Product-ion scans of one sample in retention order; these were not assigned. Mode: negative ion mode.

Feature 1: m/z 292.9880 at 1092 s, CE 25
+++ [50-100%]: m/z 89.0237, 157.0116, 221.1550, 236.1052
++ [15-50%]: m/z 220.1484
+ [0-15%]: m/z 198.9496, 216.1012, 216.1214

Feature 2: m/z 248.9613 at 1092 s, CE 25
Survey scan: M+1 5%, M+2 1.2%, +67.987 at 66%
+++ [50-100%]: m/z 112.9849
+ [0-15%]: m/z 180.9727

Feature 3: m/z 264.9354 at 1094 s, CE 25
+++ [50-100%]: m/z 112.9849
+ [0-15%]: m/z 96.9588, 107.3571, 198.3205, 215.7118, 225.4618

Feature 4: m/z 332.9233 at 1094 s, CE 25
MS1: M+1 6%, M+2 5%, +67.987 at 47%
+++ [50-100%]: m/z 112.9849
++ [15-50%]: m/z 265.1494
+ [0-15%]: m/z 189.7720, 278.0961, 301.9542

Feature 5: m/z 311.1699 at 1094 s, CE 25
+++ [50-100%]: m/z 174.9559, 311.1697
+ [0-15%]: m/z 146.9610, 242.9443

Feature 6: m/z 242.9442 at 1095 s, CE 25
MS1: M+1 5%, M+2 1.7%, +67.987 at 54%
+++ [50-100%]: m/z 174.9559
++ [15-50%]: m/z 146.9608

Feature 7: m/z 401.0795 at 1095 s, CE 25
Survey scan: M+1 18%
+++ [50-100%]: m/z 112.9848, 331.1104
++ [15-50%]: m/z 202.8151, 305.8093, 313.0982, 340.4120, 357.0912

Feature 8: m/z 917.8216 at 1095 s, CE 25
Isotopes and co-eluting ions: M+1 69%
+++ [50-100%]: m/z 79.8522, 84.6728, 119.4227, 191.0646, 203.7174, 255.0084, 289.5581

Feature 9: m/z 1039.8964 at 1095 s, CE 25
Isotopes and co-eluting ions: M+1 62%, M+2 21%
+++ [50-100%]: m/z 85.2735, 104.8287, 218.7555

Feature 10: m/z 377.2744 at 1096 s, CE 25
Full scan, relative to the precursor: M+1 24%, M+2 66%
+++ [50-100%]: m/z 104.9530, 162.2500, 215.6297, 330.4325
++ [15-50%]: m/z 80.7654, 195.5734, 215.6090

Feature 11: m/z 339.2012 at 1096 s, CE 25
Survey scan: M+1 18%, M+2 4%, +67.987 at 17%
+++ [50-100%]: m/z 339.2009
+ [0-15%]: m/z 126.0440, 134.9760, 135.8220, 140.8648, 203.9377

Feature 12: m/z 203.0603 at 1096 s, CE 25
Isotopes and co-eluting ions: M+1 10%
+++ [50-100%]: m/z 161.0129
++ [15-50%]: m/z 114.9378, 203.0607
+ [0-15%]: m/z 99.9250, 116.9396, 118.9659, 156.9992, 158.9286, 158.9977, 160.8929

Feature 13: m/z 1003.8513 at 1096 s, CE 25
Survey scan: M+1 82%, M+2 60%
+++ [50-100%]: m/z 215.2350, 359.3062
++ [15-50%]: m/z 144.0367, 215.2137, 605.7280

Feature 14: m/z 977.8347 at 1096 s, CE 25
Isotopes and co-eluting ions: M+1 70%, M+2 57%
+++ [50-100%]: m/z 89.0390, 174.8253, 202.1929, 280.2469, 368.6849, 857.9324

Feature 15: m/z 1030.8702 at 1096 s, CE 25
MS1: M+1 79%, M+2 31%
+++ [50-100%]: m/z 101.1314, 215.9235, 226.1950, 990.8107

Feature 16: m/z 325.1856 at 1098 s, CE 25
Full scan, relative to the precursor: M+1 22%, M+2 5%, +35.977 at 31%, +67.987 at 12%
+++ [50-100%]: m/z 325.1855
+ [0-15%]: m/z 91.9468, 189.0081, 212.0953, 300.9096

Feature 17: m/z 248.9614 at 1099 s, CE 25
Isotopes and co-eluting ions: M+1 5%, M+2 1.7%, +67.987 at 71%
+++ [50-100%]: m/z 112.9849

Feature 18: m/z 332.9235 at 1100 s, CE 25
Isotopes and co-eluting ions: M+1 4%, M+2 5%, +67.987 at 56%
+++ [50-100%]: m/z 112.9850
++ [15-50%]: m/z 265.1484
+ [0-15%]: m/z 143.0488, 180.9736, 184.8801, 198.7766

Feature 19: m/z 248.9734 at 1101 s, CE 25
+++ [50-100%]: m/z 112.9849, 248.9739

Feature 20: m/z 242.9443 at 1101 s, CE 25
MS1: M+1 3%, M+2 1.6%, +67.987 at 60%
+++ [50-100%]: m/z 174.9559
++ [15-50%]: m/z 146.9608

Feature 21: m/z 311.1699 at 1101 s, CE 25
+++ [50-100%]: m/z 174.9558, 311.1698
+ [0-15%]: m/z 146.9608, 242.9416, 301.9461

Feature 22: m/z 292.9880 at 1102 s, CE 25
+++ [50-100%]: m/z 157.0112, 221.1550, 236.1060
++ [15-50%]: m/z 89.0233, 220.1471
+ [0-15%]: m/z 121.0649, 216.2766

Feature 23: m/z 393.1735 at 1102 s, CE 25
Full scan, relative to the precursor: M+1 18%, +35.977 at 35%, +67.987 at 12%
+++ [50-100%]: m/z 325.1851
++ [15-50%]: m/z 185.1637, 189.0086, 378.3778

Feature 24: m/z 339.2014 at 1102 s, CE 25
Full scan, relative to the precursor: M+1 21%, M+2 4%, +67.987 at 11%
+++ [50-100%]: m/z 339.2010
+ [0-15%]: m/z 89.9446, 120.9988, 126.9049, 215.1664

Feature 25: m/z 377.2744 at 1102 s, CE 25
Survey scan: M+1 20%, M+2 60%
+++ [50-100%]: m/z 89.1345, 94.3967, 104.9534, 127.7722, 138.6292, 152.1194, 192.4612, 218.4140, 256.3685
++ [15-50%]: m/z 134.7380

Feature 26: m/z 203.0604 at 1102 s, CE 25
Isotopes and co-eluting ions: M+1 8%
+++ [50-100%]: m/z 161.0129
++ [15-50%]: m/z 114.9381, 160.8921, 203.0598
+ [0-15%]: m/z 99.9252, 115.9200, 116.9389, 118.9654, 156.9986, 158.9971, 159.8950, 201.0446

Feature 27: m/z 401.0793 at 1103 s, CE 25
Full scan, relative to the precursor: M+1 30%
+++ [50-100%]: m/z 112.9849, 331.1110
++ [15-50%]: m/z 87.8714, 122.8382, 214.1381, 313.1012, 357.0879

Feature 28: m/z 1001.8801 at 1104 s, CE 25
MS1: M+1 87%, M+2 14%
+++ [50-100%]: m/z 91.8924, 190.9094, 413.2553, 884.2953

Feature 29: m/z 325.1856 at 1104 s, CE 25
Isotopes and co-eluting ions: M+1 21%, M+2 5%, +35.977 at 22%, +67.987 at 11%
+++ [50-100%]: m/z 325.1852
+ [0-15%]: m/z 75.6846, 216.4830

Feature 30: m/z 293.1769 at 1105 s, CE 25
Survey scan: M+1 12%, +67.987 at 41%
+++ [50-100%]: m/z 89.0237, 157.0115, 221.1554, 236.1055, 293.1792
++ [15-50%]: m/z 220.1468
+ [0-15%]: m/z 93.8770, 194.9736, 202.0235, 216.1866

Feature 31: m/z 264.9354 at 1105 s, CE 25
+++ [50-100%]: m/z 112.9850
+ [0-15%]: m/z 96.9593, 121.0298, 128.9588

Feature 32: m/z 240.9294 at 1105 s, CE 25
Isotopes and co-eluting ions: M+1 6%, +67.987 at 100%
+++ [50-100%]: m/z 104.9530
+ [0-15%]: m/z 112.9846, 173.1174, 217.8626

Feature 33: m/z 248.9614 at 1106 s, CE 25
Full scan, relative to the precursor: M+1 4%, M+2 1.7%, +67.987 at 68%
+++ [50-100%]: m/z 112.9849
+ [0-15%]: m/z 180.9727

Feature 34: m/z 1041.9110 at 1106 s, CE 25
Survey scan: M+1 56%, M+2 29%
+++ [50-100%]: m/z 100.8641, 107.9845, 188.8006, 314.7350, 379.0446, 612.0865

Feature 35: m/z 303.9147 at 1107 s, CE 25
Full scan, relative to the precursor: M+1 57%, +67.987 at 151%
+++ [50-100%]: m/z 215.3614, 235.9273
++ [15-50%]: m/z 89.4802, 132.5898, 149.9808, 248.2448, 261.5939

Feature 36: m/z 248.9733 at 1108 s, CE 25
+++ [50-100%]: m/z 112.9849, 248.9741

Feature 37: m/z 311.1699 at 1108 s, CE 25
+++ [50-100%]: m/z 174.9559, 311.1697
+ [0-15%]: m/z 146.9608, 242.9452

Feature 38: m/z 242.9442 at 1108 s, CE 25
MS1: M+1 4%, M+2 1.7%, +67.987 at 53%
+++ [50-100%]: m/z 174.9559
++ [15-50%]: m/z 146.9608

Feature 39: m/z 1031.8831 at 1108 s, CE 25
+++ [50-100%]: m/z 97.9103, 124.9733, 244.8634, 283.2805, 649.0045, 809.6433, 868.3143, 962.3964

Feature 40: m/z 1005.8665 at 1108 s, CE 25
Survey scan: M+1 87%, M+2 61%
+++ [50-100%]: m/z 214.5844
++ [15-50%]: m/z 79.5239, 304.3554, 305.4535, 444.7949

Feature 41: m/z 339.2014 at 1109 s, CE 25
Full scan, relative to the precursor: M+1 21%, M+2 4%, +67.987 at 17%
+++ [50-100%]: m/z 339.2007
+ [0-15%]: m/z 131.1605, 202.1996, 203.9364, 213.2491, 215.1747

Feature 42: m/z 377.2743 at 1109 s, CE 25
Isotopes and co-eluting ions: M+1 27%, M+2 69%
+++ [50-100%]: m/z 104.9529
++ [15-50%]: m/z 152.8598, 211.8462, 227.2500, 252.9821, 344.2369, 373.6909

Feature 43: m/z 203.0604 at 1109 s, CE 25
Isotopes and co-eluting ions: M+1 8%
+++ [50-100%]: m/z 161.0130
++ [15-50%]: m/z 114.9378, 203.0601
+ [0-15%]: m/z 116.9390, 118.9659, 156.9994, 158.8932, 158.9978, 159.8941, 160.8927, 161.0856

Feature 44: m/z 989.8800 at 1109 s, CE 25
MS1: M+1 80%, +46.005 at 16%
+++ [50-100%]: m/z 86.1647, 106.4673, 217.5477, 241.7583, 274.5240, 314.4142, 317.3246

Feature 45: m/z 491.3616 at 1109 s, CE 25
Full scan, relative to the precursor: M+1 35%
+++ [50-100%]: m/z 88.9133, 152.7089, 215.6116, 404.0956

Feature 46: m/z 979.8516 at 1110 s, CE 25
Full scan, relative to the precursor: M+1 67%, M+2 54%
+++ [50-100%]: m/z 215.1538, 614.5427
++ [15-50%]: m/z 103.8881, 105.0548, 257.7585

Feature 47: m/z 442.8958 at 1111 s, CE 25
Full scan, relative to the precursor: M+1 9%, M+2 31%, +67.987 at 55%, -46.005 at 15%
+++ [50-100%]: m/z 102.9562
++ [15-50%]: m/z 88.8800, 112.9857, 238.9326, 344.4007, 405.2065

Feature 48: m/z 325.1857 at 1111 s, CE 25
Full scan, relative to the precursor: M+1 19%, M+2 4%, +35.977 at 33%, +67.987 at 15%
+++ [50-100%]: m/z 325.1855
+ [0-15%]: m/z 78.8896, 104.9532, 144.9026, 157.8251, 162.9217, 189.0081, 216.1989

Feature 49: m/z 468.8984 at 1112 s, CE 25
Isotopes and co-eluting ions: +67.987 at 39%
+++ [50-100%]: m/z 112.9847
++ [15-50%]: m/z 84.7713, 157.1091, 215.3687, 248.9619
+ [0-15%]: m/z 128.4573

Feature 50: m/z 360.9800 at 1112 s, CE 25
+++ [50-100%]: m/z 157.0113, 221.1556, 236.1070, 293.1775
++ [15-50%]: m/z 89.0236, 217.8627
+ [0-15%]: m/z 112.9846, 117.1511

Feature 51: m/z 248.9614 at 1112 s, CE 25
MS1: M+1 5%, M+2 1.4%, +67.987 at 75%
+++ [50-100%]: m/z 112.9849
+ [0-15%]: m/z 180.9730

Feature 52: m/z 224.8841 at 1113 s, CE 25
+++ [50-100%]: m/z 89.0236, 141.9118, 157.0114
++ [15-50%]: m/z 112.9849, 123.9018, 156.8952, 157.0871
+ [0-15%]: m/z 80.7629, 104.8434, 113.0598, 113.6562, 113.9260, 122.8936, 131.0124, 133.4924, 157.0506, 163.8874, 167.0324, 192.8899, 194.3700, 206.9569

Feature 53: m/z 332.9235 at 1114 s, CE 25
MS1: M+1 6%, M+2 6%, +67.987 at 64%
+++ [50-100%]: m/z 112.9850
++ [15-50%]: m/z 265.1483
+ [0-15%]: m/z 131.8723, 159.1918, 180.9726

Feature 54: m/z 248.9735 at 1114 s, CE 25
+++ [50-100%]: m/z 112.9849, 248.9740

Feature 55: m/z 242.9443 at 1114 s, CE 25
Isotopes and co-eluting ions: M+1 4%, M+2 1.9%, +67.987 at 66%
+++ [50-100%]: m/z 174.9559
++ [15-50%]: m/z 146.9608
+ [0-15%]: m/z 189.0086

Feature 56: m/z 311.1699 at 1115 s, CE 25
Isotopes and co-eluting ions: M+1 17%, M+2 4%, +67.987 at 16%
+++ [50-100%]: m/z 174.9559, 311.1697
+ [0-15%]: m/z 146.9607, 242.9437

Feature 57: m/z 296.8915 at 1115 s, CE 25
+++ [50-100%]: m/z 92.9272, 102.9562
+ [0-15%]: m/z 160.9761, 216.1469, 216.8377

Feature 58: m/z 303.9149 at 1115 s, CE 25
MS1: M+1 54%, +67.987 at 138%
+++ [50-100%]: m/z 215.3525, 235.9256
++ [15-50%]: m/z 131.0623, 173.6248, 231.3259, 290.5761

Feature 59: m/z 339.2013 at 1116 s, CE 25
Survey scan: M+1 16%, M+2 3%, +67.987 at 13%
+++ [50-100%]: m/z 339.2010
+ [0-15%]: m/z 112.9846, 126.9038, 130.0633, 215.1796, 317.8095

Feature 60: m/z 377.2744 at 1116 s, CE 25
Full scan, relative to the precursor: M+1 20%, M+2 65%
+++ [50-100%]: m/z 104.9530
++ [15-50%]: m/z 127.0486, 220.8396, 269.1811

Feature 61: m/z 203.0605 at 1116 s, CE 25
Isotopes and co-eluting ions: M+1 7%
+++ [50-100%]: m/z 161.0130
++ [15-50%]: m/z 114.9380, 160.8923, 203.0603
+ [0-15%]: m/z 99.9251, 115.9199, 116.9391, 118.9660, 144.9241, 156.9991, 158.9969

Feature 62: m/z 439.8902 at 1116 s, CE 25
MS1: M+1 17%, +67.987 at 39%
+++ [50-100%]: m/z 235.9274
++ [15-50%]: m/z 85.8047, 101.6174, 108.5688, 153.4085, 179.3237, 371.9588, 416.7589

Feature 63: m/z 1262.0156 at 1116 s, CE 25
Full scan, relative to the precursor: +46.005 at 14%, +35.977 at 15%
+++ [50-100%]: m/z 233.0830, 248.1065
++ [15-50%]: m/z 218.0580, 893.6684, 1262.0068
+ [0-15%]: m/z 87.0667, 100.0684, 113.0835, 154.0461, 247.1611, 507.5159

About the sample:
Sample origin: Homo sapiens
Acquired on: ABI Sciex 6600 TripleTOF
Sample: strain: PLC/PRF/5 (PLC) hepatocellular carcinoma cell line; genotype: wild type; material: Cultured cells; chromatography: HILIC; ACQUITY UPLC BEH Amide (100 x 2.1mm,1.7um)
Title: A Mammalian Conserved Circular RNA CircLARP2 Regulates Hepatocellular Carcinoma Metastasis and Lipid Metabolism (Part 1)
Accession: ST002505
